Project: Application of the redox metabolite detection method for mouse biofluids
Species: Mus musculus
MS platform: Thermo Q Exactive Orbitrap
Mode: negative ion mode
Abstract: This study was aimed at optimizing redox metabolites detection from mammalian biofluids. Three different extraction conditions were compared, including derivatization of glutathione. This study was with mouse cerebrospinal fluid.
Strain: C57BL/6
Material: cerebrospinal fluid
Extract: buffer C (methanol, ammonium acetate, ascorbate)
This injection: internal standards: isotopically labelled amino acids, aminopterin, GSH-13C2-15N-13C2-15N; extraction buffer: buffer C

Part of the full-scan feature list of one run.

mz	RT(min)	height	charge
225.034	2.46	2.4e4	-
244.997	2.46	2.3e4	-
137.072	2.46	2.3e4	-
601.067	2.46	2.3e4	-
339.156	2.46	2.3e4	-
178.095	2.46	2.3e4	-
228.004	2.46	2.2e4	-
135.051	2.49	2.5e5	-
180.034	2.49	3.9e4	-
241.144	2.49	3.6e4	-
108.045	2.49	3.4e4	-
82.030	2.49	2.4e4	-
265.163	2.49	2.4e4	-
519.075	2.51	9.2e4	-
269.212	2.51	2.7e4	-
779.120	2.51	2.3e4	-
394.965	2.54	1.4e5	-
138.020	2.54	1.2e5	-
96.977	2.54	1.0e5	-
298.943	2.54	9.2e4	-
299.026	2.54	4.5e4	-
225.026	2.54	3.2e4	-
201.077	2.54	2.7e4	-
240.059	2.54	2.2e4	-
321.073	2.56	5.0e4	-
93.019	2.56	3.3e4	-
96.009	2.56	2.4e4	-
184.961	2.56	2.3e4	-
135.063	2.59	2.0e5	-
171.012	2.59	1.1e5	-
135.067	2.59	7.3e4	-
541.056	2.59	4.3e4	-
269.015	2.61	7.4e4	1
220.034	2.61	4.0e4	-
149.995	2.61	3.9e4	-
236.049	2.61	3.0e4	-
125.061	2.61	2.3e4	-
334.988	2.63	5.3e4	-
320.089	2.63	3.9e4	-
250.045	2.64	4.4e4	-
322.030	2.64	3.4e4	-
151.040	2.66	1.7e5	-
135.052	2.66	7.6e4	-
93.019	2.66	3.9e4	-
169.014	2.66	2.8e4	-
165.056	2.66	2.5e4	-
128.035	2.69	1.4e5	-
149.001	2.69	8.8e4	-
74.991	2.69	7.5e4	-
177.031	2.69	3.0e4	-
404.991	2.69	2.7e4	-
277.083	2.69	2.7e4	-
153.092	2.69	2.6e4	-
394.966	2.71	7.7e4	1
135.045	2.71	5.9e4	-
131.071	2.71	5.3e4	-
187.061	2.71	4.4e4	-
255.062	2.71	3.9e4	-
194.906	2.71	3.7e4	-
225.150	2.71	2.3e4	-
84.009	2.74	1.3e5	-
212.075	2.74	2.6e4	-
167.083	2.74	2.4e4	-
181.992	2.74	2.2e4	-
184.968	2.79	2.7e4	-
125.061	2.79	2.4e4	-
154.070	2.82	4.9e4	-
124.040	2.82	2.6e4	-
220.936	2.84	4.7e4	-
277.044	2.84	3.8e4	-
83.014	2.87	2.2e5	-
115.040	2.87	1.9e5	-
93.019	2.87	3.8e4	-
181.062	2.87	3.7e4	-
188.986	2.89	7.1e4	-
311.296	2.89	3.1e4	-
289.093	2.89	2.2e4	-
95.980	2.92	1.5e5	-
105.056	2.92	2.8e4	-
126.056	2.92	2.4e4	-
101.061	2.94	2.2e5	-
227.020	2.94	3.2e4	-
112.004	2.94	2.6e4	-
294.135	2.94	2.5e4	-
232.925	2.97	4.1e4	-
114.020	2.97	4.0e4	-
174.041	2.97	3.2e4	-
149.061	2.97	2.5e4	-
394.966	2.99	1.1e5	-
159.103	2.99	2.8e4	-
157.014	2.99	2.8e4	-
138.020	3.02	9.0e4	-
102.020	3.02	7.6e4	-
287.041	3.02	5.6e4	-
125.024	3.02	3.9e4	-
267.047	3.02	3.5e4	-
182.989	3.02	3.0e4	-
321.211	3.02	2.4e4	-
211.134	3.02	2.2e4	-
223.072	3.04	4.3e4	-
157.051	3.04	3.3e4	-
116.035	3.07	4.4e4	-
220.147	3.07	4.2e4	-
186.041	3.07	3.8e4	-
107.934	3.07	3.2e4	-
165.997	3.07	3.1e4	-
223.798	3.07	2.6e4	-
269.030	3.07	2.6e4	-
257.050	3.07	2.5e4	-
404.095	3.07	2.4e4	-
142.051	3.07	2.3e4	-
128.997	3.09	2.0e5	-
96.977	3.09	9.5e4	-
122.033	3.09	5.1e4	-
131.035	3.09	5.1e4	-
125.900	3.09	4.4e4	-
221.801	3.09	2.3e4	-
214.833	3.09	2.2e4	-
100.040	3.12	2.1e5	-
261.150	3.12	1.3e5	-
123.902	3.12	1.0e5	-
116.934	3.12	7.2e4	-
105.936	3.12	6.9e4	-
240.051	3.12	6.2e4	-
132.929	3.12	6.1e4	-
132.868	3.12	3.5e4	-
94.977	3.12	2.2e4	-
114.936	3.14	1.4e5	-
130.931	3.14	1.2e5	-
161.046	3.14	1.1e5	-
125.036	3.14	9.4e4	-
362.073	3.14	7.3e4	-
224.068	3.14	4.1e4	-
168.030	3.14	2.5e4	-
170.082	3.14	2.5e4	-
167.038	3.14	2.4e4	-
256.046	3.17	1.8e5	-
198.041	3.17	7.1e4	-
205.035	3.17	6.4e4	-
219.041	3.17	6.0e4	-
166.015	3.17	2.5e4	-
187.061	3.17	2.3e4	-
119.050	3.17	2.3e4	-
186.114	3.19	4.8e4	-
224.083	3.19	3.8e4	-
92.025	3.19	2.8e4	-
320.896	3.21	5.3e4	1
105.019	3.22	8.4e4	-
206.950	3.22	7.5e4	-
280.903	3.22	3.0e4	-
134.865	3.22	2.4e4	-
117.056	3.24	1.7e5	1
85.030	3.24	1.1e5	-
140.978	3.24	8.3e4	-
274.057	3.24	4.9e4	-
244.046	3.24	3.9e4	-
125.900	3.24	3.1e4	-
209.057	3.24	3.0e4	-
334.896	3.24	2.9e4	-
105.056	3.24	2.5e4	-
323.089	3.27	5.6e4	-
257.030	3.27	4.8e4	-
238.072	3.27	3.2e4	-
139.051	3.27	2.3e4	-
162.960	3.29	6.8e4	-
298.047	3.29	3.3e4	-
156.943	3.29	2.9e4	-
166.051	3.29	2.6e4	-
176.039	3.29	2.4e4	-
221.182	3.29	2.3e4	-
144.976	3.29	2.2e4	-
100.986	3.32	2.3e5	-
168.082	3.32	1.3e5	-
228.932	3.32	1.1e5	-
114.936	3.32	1.1e5	-
146.966	3.32	8.5e4	-
204.913	3.32	5.2e4	-
294.904	3.32	3.2e4	-
244.906	3.32	3.1e4	-
298.943	3.32	3.0e4	-
93.019	3.32	2.7e4	-
341.063	3.32	2.4e4	-
260.929	3.32	2.4e4	-
168.030	3.32	2.3e4	-
394.965	3.34	3.8e4	-
135.030	3.34	2.5e5	-
188.939	3.34	1.2e5	-
374.085	3.34	2.9e4	-
251.067	3.34	2.4e4	-
322.105	3.34	2.2e4	-
76.970	3.37	2.4e5	-
193.062	3.37	3.9e4	-
163.051	3.37	2.8e4	-
258.921	3.39	6.6e4	-
183.066	3.42	2.4e5	-
122.968	3.42	9.1e4	-
167.038	3.42	2.2e4	-
201.113	3.44	2.9e4	-
139.077	3.44	2.8e4	-
293.078	3.44	2.4e4	-
113.036	3.47	7.5e4	-
460.331	3.47	3.7e4	-
203.020	3.47	2.9e4	-
143.035	3.47	2.7e4	-
184.070	3.47	2.2e4	-
87.045	3.49	1.9e5	-
360.888	3.49	3.0e4	-
162.020	3.49	2.4e4	-
137.036	3.52	1.7e5	-
152.035	3.52	8.5e4	-
228.051	3.52	7.1e4	-
258.062	3.52	6.7e4	-
298.914	3.52	6.4e4	-
321.058	3.52	4.6e4	-
159.066	3.52	3.9e4	-
91.040	3.52	3.0e4	-
183.041	3.52	2.2e4	-
240.051	3.54	3.7e4	-
161.009	3.54	1.9e5	1
180.030	3.54	5.0e4	-
276.932	3.54	3.6e4	-
182.046	3.54	3.0e4	-
173.082	3.54	3.0e4	-
93.019	3.54	2.7e4	-
337.053	3.54	2.6e4	-
163.077	3.54	2.5e4	-
334.897	3.54	2.3e4	-
321.211	3.56	2.5e4	-
254.078	3.56	2.4e4	-
168.999	3.57	3.0e4	-
125.097	3.57	2.5e4	-
212.057	3.57	2.3e4	-
184.968	3.62	3.7e4	-
92.025	3.62	3.2e4	-
177.023	3.62	2.6e4	-
138.020	3.64	1.0e5	-
133.992	3.64	4.1e4	-
229.035	3.64	3.5e4	-
262.153	3.64	3.1e4	-
295.094	3.64	2.3e4	-
267.144	3.64	2.3e4	-
145.051	3.67	9.4e4	-
93.019	3.67	3.2e4	-
404.991	3.67	2.9e4	-
152.986	3.67	2.5e4	-
173.118	3.67	2.3e4	-
101.024	3.70	2.1e5	-
166.054	3.70	2.1e5	-
96.977	3.70	1.2e5	-
269.212	3.70	3.0e4	-
124.040	3.70	2.6e4	-
212.075	3.70	2.3e4	-
185.009	3.72	8.3e4	-
190.036	3.72	2.8e4	-
112.999	3.72	2.4e4	-
111.056	3.75	3.7e4	-
211.073	3.77	5.3e4	-
125.072	3.77	3.7e4	-
152.055	3.77	2.3e4	-
119.050	3.77	2.3e4	-
123.045	3.77	2.3e4	-
197.155	3.77	2.2e4	-
130.023	3.80	1.7e5	1
145.124	3.80	5.1e4	-
340.040	3.80	3.5e4	-
327.019	3.80	2.5e4	-
339.084	3.82	1.1e5	-
169.062	3.82	8.9e4	-
299.026	3.82	6.4e4	-
461.129	3.82	4.4e4	-
122.049	3.82	3.4e4	-
150.963	3.82	3.4e4	-
530.126	3.82	2.9e4	-
175.049	3.82	2.8e4	-
211.134	3.82	2.6e4	-
248.037	3.82	2.6e4	-
245.030	3.84	1.3e5	-
127.004	3.85	7.2e4	-
184.081	3.85	4.2e4	-
167.046	3.85	3.7e4	-
133.014	3.85	2.9e4	-
577.079	3.85	2.8e4	-
194.046	3.85	2.6e4	-
493.121	3.85	2.2e4	-
512.135	3.87	1.3e5	1
534.117	3.87	5.5e4	-
429.079	3.87	3.8e4	-
637.090	3.87	2.4e4	-
247.034	3.87	2.3e5	-
217.023	3.87	8.4e4	-
268.055	3.87	3.3e4	-
339.019	3.87	3.2e4	-
436.018	3.89	2.5e4	-
73.029	3.90	1.8e5	-
115.040	3.90	1.4e5	-
109.041	3.90	9.5e4	-
108.033	3.90	5.3e4	-
455.076	3.90	3.7e4	-
139.051	3.90	3.1e4	-
299.044	3.90	2.6e4	-
141.056	3.90	2.5e4	-
521.217	3.90	2.4e4	-
357.094	3.90	2.2e4	-
99.009	3.92	2.6e5	-
533.114	3.92	2.6e5	-
811.170	3.92	6.8e4	1
437.014	3.92	6.8e4	1
154.064	3.92	4.9e4	-
257.982	3.92	4.0e4	-
153.061	3.92	3.6e4	-
321.211	3.92	2.6e4	-
691.140	3.92	2.4e4	-
397.227	3.92	2.3e4	-
567.240	3.92	2.3e4	-
394.966	3.95	1.6e5	1
93.046	3.95	8.8e4	-
124.054	3.95	4.1e4	-
455.024	3.95	3.1e4	-
123.061	3.95	3.1e4	-
232.049	3.95	2.9e4	-
166.023	3.95	2.7e4	-
269.016	3.95	2.4e4	-
429.029	3.95	2.4e4	-
125.024	3.95	2.3e4	-
597.170	3.97	1.9e5	-
196.984	3.97	1.2e5	-
555.098	3.97	6.7e4	-
204.051	3.97	4.2e4	-
153.074	3.97	3.7e4	-
105.046	3.97	3.3e4	-
125.061	3.97	3.0e4	-
180.034	3.97	2.6e4	-
212.075	3.97	2.5e4	-
143.035	3.97	2.3e4	-
103.040	4.00	1.6e5	-
443.095	4.00	4.6e4	-
112.040	4.00	3.6e4	-
161.046	4.00	2.8e4	-
107.050	4.00	2.6e4	-
125.036	4.00	2.6e4	-
165.997	4.00	2.3e4	-
211.134	4.00	2.3e4	-
339.327	4.00	2.2e4	-
598.173	4.02	4.7e4	1
96.985	4.02	3.4e4	-
173.082	4.02	2.8e4	-
277.044	4.02	2.6e4	-
201.113	4.02	2.6e4	-
111.020	4.05	1.4e5	-
279.099	4.05	1.2e5	-
281.078	4.05	1.1e5	-
293.997	4.05	3.5e4	-
124.040	4.05	2.9e4	-
125.900	4.05	2.7e4	-
75.009	4.07	1.2e5	-
445.074	4.07	1.1e5	1
323.089	4.07	7.2e4	1
257.030	4.07	3.9e4	-
266.090	4.07	3.9e4	-
157.051	4.07	2.7e4	-
216.015	4.07	2.5e4	-
187.061	4.07	2.4e4	-
404.095	4.10	1.7e5	1
154.999	4.10	8.4e4	-
177.041	4.10	4.8e4	-
103.004	4.10	4.6e4	-
93.019	4.10	3.9e4	-
292.192	4.10	2.2e4	-
228.051	4.12	5.8e4	-
288.072	4.12	4.5e4	-
467.056	4.12	3.7e4	-
232.925	4.12	3.6e4	-
241.083	4.15	4.0e4	-
189.052	4.15	2.9e4	-
170.046	4.15	2.7e4	-
119.050	4.15	2.5e4	-
180.034	4.15	2.5e4	-
213.016	4.15	2.5e4	-
299.044	4.15	2.4e4	-
198.041	4.17	1.1e5	-
455.160	4.17	6.2e4	-
531.111	4.17	5.3e4	-
338.100	4.17	2.5e4	-
268.236	4.17	2.5e4	-
114.936	4.20	8.9e4	-
380.019	4.20	3.9e4	-
107.050	4.20	3.0e4	-
483.191	4.20	2.8e4	-
90.028	4.20	2.6e4	-
158.046	4.20	2.2e4	-
230.067	4.22	3.4e4	-
151.013	4.22	3.6e4	-
370.956	4.22	2.3e4	-
152.981	4.25	2.3e4	-
221.030	4.27	6.8e4	-
232.925	4.27	5.5e4	-
136.974	4.27	4.1e4	-
250.979	4.27	3.3e4	-
157.012	4.27	3.1e4	-
254.031	4.27	2.9e4	-
